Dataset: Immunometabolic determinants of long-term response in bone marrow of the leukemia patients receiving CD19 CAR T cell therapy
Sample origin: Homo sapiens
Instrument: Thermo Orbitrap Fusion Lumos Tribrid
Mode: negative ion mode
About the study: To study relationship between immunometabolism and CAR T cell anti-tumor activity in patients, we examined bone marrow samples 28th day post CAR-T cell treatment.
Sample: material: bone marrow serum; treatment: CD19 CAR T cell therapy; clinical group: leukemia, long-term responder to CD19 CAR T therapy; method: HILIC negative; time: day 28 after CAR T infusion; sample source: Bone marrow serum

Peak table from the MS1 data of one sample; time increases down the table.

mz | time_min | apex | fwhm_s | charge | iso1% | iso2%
171.947 | 7.10 | 1.2e5 | 10 | - | - | -
337.142 | 7.12 | 1.1e5 | 3 | - | - | -
75.009 | 7.13 | 7.5e5 | 24 | - | - | -
296.099 | 7.13 | 8.9e5 | 3 | 1 | 10 | -
74.025 | 7.13 | 4.3e5 | 3 | - | - | -
198.038 | 7.13 | 2.3e5 | 3 | - | - | -
337.054 | 7.15 | 9.1e4 | 8 | - | - | -
71.014 | 7.16 | 9.2e5 | 3 | - | - | -
115.004 | 7.16 | 6.4e5 | 8 | - | - | -
217.003 | 7.16 | 6.1e5 | 19 | - | - | -
116.072 | 7.16 | 3.8e5 | 2 | - | - | -
199.059 | 7.16 | 2.8e5 | 16 | - | - | -
215.042 | 7.16 | 2.7e5 | 8 | - | - | -
254.961 | 7.16 | 2.1e5 | 7 | - | - | -
226.033 | 7.16 | 1.9e5 | 5 | - | - | -
243.055 | 7.16 | 1.7e5 | 8 | - | - | -
276.943 | 7.16 | 8.7e4 | 7 | - | - | -
123.902 | 7.16 | 7.6e4 | 18 | - | - | -
116.010 | 7.17 | 5.2e5 | 7 | 1 | 5 | -
341.966 | 7.17 | 8.5e4 | 8 | - | - | -
215.048 | 7.17 | 7.9e4 | 8 | - | - | -
257.984 | 7.18 | 1.4e5 | 5 | - | - | -
187.098 | 7.18 | 8.9e4 | 7 | - | - | -
82.030 | 7.19 | 3.4e5 | 7 | - | - | -
152.996 | 7.19 | 1.6e5 | 4 | - | - | -
114.020 | 7.19 | 1.6e5 | 8 | - | - | -
320.997 | 7.19 | 1.4e5 | 8 | - | - | -
213.125 | 7.19 | 1.4e5 | 6 | - | - | -
300.057 | 7.19 | 1.1e5 | 8 | - | - | -
403.000 | 7.19 | 1.0e5 | 6 | - | - | -
145.051 | 7.19 | 1.0e5 | 8 | - | - | -
432.954 | 7.19 | 9.1e4 | 5 | 1 | 37 | -
167.952 | 7.19 | 8.7e4 | 5 | - | - | -
115.026 | 7.19 | 8.4e4 | 6 | - | - | -
299.006 | 7.19 | 8.2e4 | 12 | - | - | -
72.020 | 7.19 | 7.1e4 | 7 | - | - | -
326.146 | 7.20 | 1.2e6 | 4 | 1 | 13 | 3
228.085 | 7.20 | 3.2e5 | 5 | 1 | 13 | -
72.993 | 7.20 | 3.0e5 | 9 | - | - | -
348.016 | 7.20 | 2.0e5 | 5 | 1 | 20 | -
286.000 | 7.20 | 1.8e5 | 8 | - | - | -
170.007 | 7.20 | 1.8e5 | 5 | - | - | -
183.016 | 7.20 | 1.4e5 | 5 | - | - | -
147.066 | 7.20 | 1.4e5 | 10 | - | - | -
324.094 | 7.20 | 1.4e5 | 7 | 1 | 13 | -
325.184 | 7.20 | 1.2e5 | 7 | 1 | 20 | -
253.057 | 7.20 | 8.6e4 | 8 | - | - | -
159.066 | 7.20 | 7.1e4 | 8 | - | - | -
293.049 | 7.21 | 1.1e6 | 9 | 1 | 9 | -
88.004 | 7.21 | 3.2e5 | 5 | - | - | -
255.072 | 7.21 | 3.2e5 | 10 | 1 | 9 | -
155.002 | 7.21 | 2.4e5 | 19 | - | - | -
268.067 | 7.21 | 2.3e5 | 5 | - | - | -
245.984 | 7.21 | 1.8e5 | 5 | - | - | -
142.051 | 7.21 | 1.2e5 | 4 | - | - | -
401.076 | 7.21 | 9.2e4 | 6 | - | - | -
383.065 | 7.21 | 9.0e4 | 6 | - | - | -
309.171 | 7.21 | 7.8e4 | 7 | - | - | -
128.072 | 7.21 | 7.1e4 | 5 | - | - | -
128.035 | 7.21 | 6.9e4 | 17 | - | - | -
294.113 | 7.22 | 8.2e5 | 4 | 2 | 28 | -
103.004 | 7.22 | 5.5e5 | 5 | - | - | -
293.176 | 7.22 | 5.3e5 | 6 | 1 | 20 | -
353.102 | 7.22 | 2.0e5 | 4 | 1 | 20 | -
94.981 | 7.22 | 1.9e5 | 21 | - | - | -
311.169 | 7.22 | 1.7e5 | 6 | 1 | 18 | -
367.105 | 7.22 | 1.7e5 | 5 | - | - | -
236.105 | 7.22 | 1.5e5 | 8 | - | - | -
99.045 | 7.22 | 1.0e5 | 6 | - | - | -
242.176 | 7.22 | 9.9e4 | 8 | - | - | -
282.111 | 7.22 | 9.3e4 | 5 | - | - | -
267.072 | 7.22 | 9.2e4 | 6 | - | - | -
117.019 | 7.22 | 8.9e4 | 22 | - | - | -
589.233 | 7.22 | 8.5e4 | 4 | - | - | -
339.200 | 7.22 | 7.7e4 | 5 | - | - | -
345.052 | 7.22 | 7.6e4 | 4 | - | - | -
384.145 | 7.22 | 7.3e4 | 2 | - | - | -
103.040 | 7.23 | 1.0e6 | 17 | - | - | -
359.120 | 7.23 | 7.7e5 | 4 | 1 | 13 | -
119.017 | 7.23 | 6.8e5 | 23 | 1 | 5 | -
283.067 | 7.23 | 1.3e5 | 4 | - | - | -
283.103 | 7.23 | 7.8e4 | 6 | - | - | -
241.082 | 7.23 | 6.6e4 | 4 | - | - | -
85.029 | 7.24 | 1.2e6 | 9 | 1 | 3 | -
149.045 | 7.24 | 6.9e5 | 5 | 1 | 5 | -
95.014 | 7.24 | 5.8e5 | 7 | - | - | -
181.072 | 7.24 | 4.7e5 | 5 | - | - | -
125.024 | 7.24 | 4.7e5 | 5 | - | - | -
83.014 | 7.24 | 2.2e5 | 14 | - | - | -
567.318 | 7.24 | 2.2e5 | 2 | - | - | -
107.035 | 7.24 | 1.2e5 | 9 | - | - | -
345.016 | 7.24 | 1.0e5 | 4 | - | - | -
314.092 | 7.24 | 9.0e4 | 2 | - | - | -
410.988 | 7.24 | 7.2e4 | 2 | - | - | -
123.116 | 7.25 | 9.7e5 | 5 | - | - | -
263.183 | 7.25 | 4.6e5 | 2 | - | - | -
303.179 | 7.25 | 2.1e5 | 4 | - | - | -
125.119 | 7.25 | 1.9e5 | 5 | - | - | -
271.233 | 7.26 | 9.8e5 | 2 | - | - | -
205.119 | 7.26 | 2.5e5 | 3 | - | - | -
